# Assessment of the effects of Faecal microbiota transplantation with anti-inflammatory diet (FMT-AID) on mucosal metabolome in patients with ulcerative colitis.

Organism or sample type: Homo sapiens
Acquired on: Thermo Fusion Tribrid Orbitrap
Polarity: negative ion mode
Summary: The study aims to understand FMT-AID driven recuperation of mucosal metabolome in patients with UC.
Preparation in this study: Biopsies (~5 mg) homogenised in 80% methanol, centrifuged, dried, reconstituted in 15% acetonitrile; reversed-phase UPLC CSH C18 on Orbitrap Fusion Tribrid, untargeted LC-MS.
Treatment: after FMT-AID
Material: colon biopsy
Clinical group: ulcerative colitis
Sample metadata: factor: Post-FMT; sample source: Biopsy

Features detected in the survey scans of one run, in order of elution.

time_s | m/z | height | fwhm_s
116 | 179.8421 | 2.5e4 | 9
116 | 262.9291 | 2.4e4 | 14
116 | 247.9848 | 2.4e4 | 18
116 | 253.9816 | 1.2e4 | 12
116 | 312.9117 | 1.1e4 | 7
116 | 300.9026 | 1.0e4 | 9
118 | 160.0615 | 1.1e5 | 16
118 | 225.8459 | 1.0e5 | 9
118 | 217.8656 | 9.3e4 | 30
118 | 220.8554 | 8.3e4 | 11
118 | 292.8711 | 7.8e4 | 12
118 | 222.8114 | 6.1e4 | 9
118 | 185.8751 | 5.8e4 | 11
118 | 252.9003 | 3.9e4 | 14
118 | 272.9579 | 3.3e4 | 14
118 | 267.8482 | 3.1e4 | 28
118 | 128.0375 | 2.8e4 | 12
118 | 187.8719 | 2.6e4 | 9
118 | 219.8565 | 2.5e4 | 11
118 | 227.9606 | 2.2e4 | 23
118 | 229.8744 | 2.1e4 | 32
118 | 213.0130 | 2.1e4 | 16
118 | 233.8778 | 1.9e4 | 9
118 | 341.8502 | 1.6e4 | 9
118 | 286.8817 | 1.5e4 | 11
118 | 184.8787 | 1.4e4 | 11
118 | 350.8853 | 1.2e4 | 7
118 | 298.9059 | 1.0e4 | 9
118 | 294.8682 | 8.6e3 | 7
118 | 231.8714 | 8.1e3 | 21
118 | 389.0687 | 8.0e3 | 23
118 | 277.8769 | 7.5e3 | 27
120 | 219.8455 | 5.7e4 | 14
120 | 265.8511 | 4.5e4 | 30
120 | 228.8461 | 4.2e4 | 9
120 | 277.8424 | 4.0e4 | 9
120 | 288.1204 | 3.8e4 | 16
120 | 275.8453 | 3.7e4 | 7
120 | 244.8581 | 3.6e4 | 7
120 | 221.8426 | 3.5e4 | 12
120 | 256.8221 | 2.8e4 | 12
120 | 253.8269 | 2.8e4 | 9
120 | 258.8191 | 2.7e4 | 11
120 | 301.8263 | 2.7e4 | 7
120 | 231.8808 | 2.7e4 | 12
120 | 230.8432 | 2.7e4 | 7
120 | 299.8292 | 2.6e4 | 7
120 | 203.0187 | 2.5e4 | 11
120 | 208.9849 | 2.5e4 | 36
120 | 275.8799 | 2.3e4 | 36
120 | 246.8552 | 2.1e4 | 7
120 | 315.8335 | 2.0e4 | 9
120 | 261.8134 | 1.9e4 | 9
120 | 348.8883 | 1.8e4 | 11
120 | 325.9807 | 1.6e4 | 30
120 | 264.0102 | 1.5e4 | 18
120 | 339.8533 | 1.3e4 | 7
120 | 322.9403 | 9.2e3 | 7
122 | 278.8286 | 4.7e4 | 9
122 | 280.8256 | 3.3e4 | 7
122 | 263.8525 | 3.1e4 | 7
122 | 277.8610 | 2.6e4 | 7
122 | 279.8580 | 2.2e4 | 7
122 | 408.0683 | 1.7e4 | 27
122 | 317.8306 | 1.5e4 | 11
122 | 176.8749 | 1.5e4 | 9
122 | 232.9148 | 1.5e4 | 36
122 | 163.8974 | 1.1e4 | 9
122 | 210.9819 | 9.9e3 | 25
122 | 132.8677 | 8.9e3 | 7
123 | 244.0464 | 4.3e4 | 23
123 | 172.9623 | 3.9e4 | 14
123 | 174.9595 | 1.4e4 | 14
123 | 308.0544 | 1.3e4 | 16
123 | 140.9938 | 1.2e4 | 7
123 | 151.0046 | 1.2e4 | 20
123 | 264.9812 | 9.8e3 | 20
123 | 174.9641 | 8.8e3 | 11
123 | 196.8854 | 8.2e3 | 25
123 | 116.9143 | 7.6e3 | 14
123 | 234.9329 | 7.1e3 | 7
125 | 174.9779 | 2.3e4 | 12
125 | 266.0285 | 2.0e4 | 23
125 | 289.9369 | 1.4e4 | 34
125 | 358.0472 | 1.4e4 | 12
125 | 268.0440 | 1.1e4 | 12
125 | 165.0403 | 9.0e3 | 7
125 | 148.9620 | 7.6e3 | 62
127 | 242.0073 | 8.7e4 | 12
127 | 321.0154 | 4.2e4 | 43
127 | 237.9946 | 3.6e4 | 12
127 | 221.0780 | 1.2e4 | 23
127 | 189.0213 | 1.2e4 | 115
127 | 162.9337 | 1.2e4 | 78
127 | 155.0098 | 1.1e4 | 55
127 | 236.9782 | 1.1e4 | 12
127 | 196.9849 | 1.1e4 | 41
127 | 115.0172 | 1.0e4 | 23
127 | 297.0382 | 1.0e4 | 7
127 | 132.0123 | 9.4e3 | 259
129 | 161.0091 | 3.6e4 | 27
129 | 212.9807 | 3.0e4 | 21
129 | 264.1372 | 2.3e4 | 21
129 | 199.9813 | 1.8e4 | 27
129 | 406.1046 | 1.5e4 | 7
129 | 271.0574 | 1.4e4 | 28
129 | 448.0863 | 1.2e4 | 39
129 | 326.9719 | 1.1e4 | 9
129 | 117.0216 | 1.1e4 | 16
129 | 98.9642 | 7.6e3 | 110
130 | 185.0067 | 5.6e4 | 14
130 | 99.0086 | 4.8e4 | 21
130 | 255.0124 | 2.2e4 | 12
130 | 206.9888 | 2.1e4 | 16
130 | 145.0142 | 1.9e4 | 44
130 | 267.0253 | 1.6e4 | 21
130 | 448.0769 | 1.6e4 | 57
130 | 114.9898 | 1.5e4 | 16
130 | 234.9626 | 1.4e4 | 20
130 | 170.0458 | 1.4e4 | 394
130 | 234.9531 | 1.4e4 | 25
130 | 268.9592 | 1.4e4 | 9
130 | 216.9445 | 1.2e4 | 11
130 | 257.0280 | 1.0e4 | 7
130 | 322.9887 | 7.0e3 | 12
132 | 73.0293 | 9.9e4 | 16
132 | 231.0148 | 4.7e4 | 18
132 | 361.0891 | 4.4e4 | 16
132 | 250.9787 | 3.1e4 | 27
132 | 247.0937 | 3.0e4 | 18
132 | 269.0530 | 2.6e4 | 14
132 | 200.9718 | 2.4e4 | 18
132 | 291.0349 | 2.1e4 | 12
132 | 252.9968 | 2.1e4 | 18
132 | 203.9461 | 1.9e4 | 76
132 | 261.9419 | 1.8e4 | 14
132 | 277.9368 | 1.6e4 | 21
132 | 233.9469 | 1.3e4 | 30
132 | 201.9970 | 1.1e4 | 11
132 | 236.9688 | 1.0e4 | 14
132 | 246.9774 | 8.5e3 | 11
132 | 327.9138 | 8.0e3 | 14
132 | 254.9216 | 7.8e3 | 18
132 | 159.1026 | 6.5e3 | 25
132 | 155.0349 | 6.2e3 | 16
134 | 188.0564 | 9.4e4 | 16
134 | 244.9617 | 5.4e4 | 27
134 | 151.0225 | 4.0e4 | 9
134 | 204.9424 | 3.1e4 | 112
134 | 151.0057 | 2.5e4 | 11
134 | 312.9492 | 2.0e4 | 27
134 | 214.9289 | 1.2e4 | 20
134 | 272.9609 | 8.1e3 | 28
134 | 106.0225 | 7.4e3 | 59
134 | 351.0713 | 6.6e3 | 9
134 | 251.9516 | 5.9e3 | 9
136 | 152.0231 | 7.4e4 | 18
136 | 204.0336 | 6.5e4 | 27
136 | 303.0597 | 6.2e4 | 11
136 | 250.9515 | 6.0e4 | 16
136 | 289.0193 | 5.5e4 | 14
136 | 280.9842 | 5.2e4 | 12
136 | 249.0032 | 4.1e4 | 16
136 | 267.0373 | 4.1e4 | 16
136 | 325.0415 | 4.0e4 | 9
136 | 108.0202 | 2.9e4 | 14
136 | 287.0012 | 2.7e4 | 16
136 | 302.0508 | 2.2e4 | 11
136 | 305.9318 | 2.1e4 | 23
136 | 270.9756 | 2.1e4 | 18
136 | 270.9852 | 1.7e4 | 14
136 | 115.0058 | 1.5e4 | 21
136 | 150.0182 | 1.5e4 | 18
136 | 313.9593 | 1.3e4 | 9
136 | 348.9717 | 1.1e4 | 11
136 | 290.9441 | 1.1e4 | 11
136 | 248.9937 | 1.1e4 | 9
136 | 296.9567 | 9.6e3 | 9
136 | 161.0262 | 7.8e3 | 99
136 | 355.9142 | 7.3e3 | 12
136 | 414.0434 | 6.9e3 | 14
136 | 160.0695 | 6.8e3 | 11
136 | 403.0209 | 5.5e3 | 43
137 | 151.0296 | 4.5e4 | 12
137 | 280.0689 | 4.2e4 | 28
137 | 236.0039 | 2.4e4 | 21
137 | 151.0465 | 2.4e4 | 11
137 | 352.1137 | 2.0e4 | 46
137 | 226.0156 | 1.3e4 | 20
137 | 115.0061 | 1.2e4 | 21
137 | 194.9059 | 8.5e3 | 14
137 | 350.1213 | 7.8e3 | 12
139 | 395.0959 | 6.2e4 | 25
139 | 413.1051 | 6.9e3 | 18
139 | 168.0019 | 6.8e3 | 28
141 | 372.1050 | 8.0e4 | 14
141 | 184.9857 | 1.9e4 | 167
141 | 90.9952 | 1.3e4 | 27
141 | 419.1005 | 1.3e4 | 67
141 | 449.0264 | 1.2e4 | 55
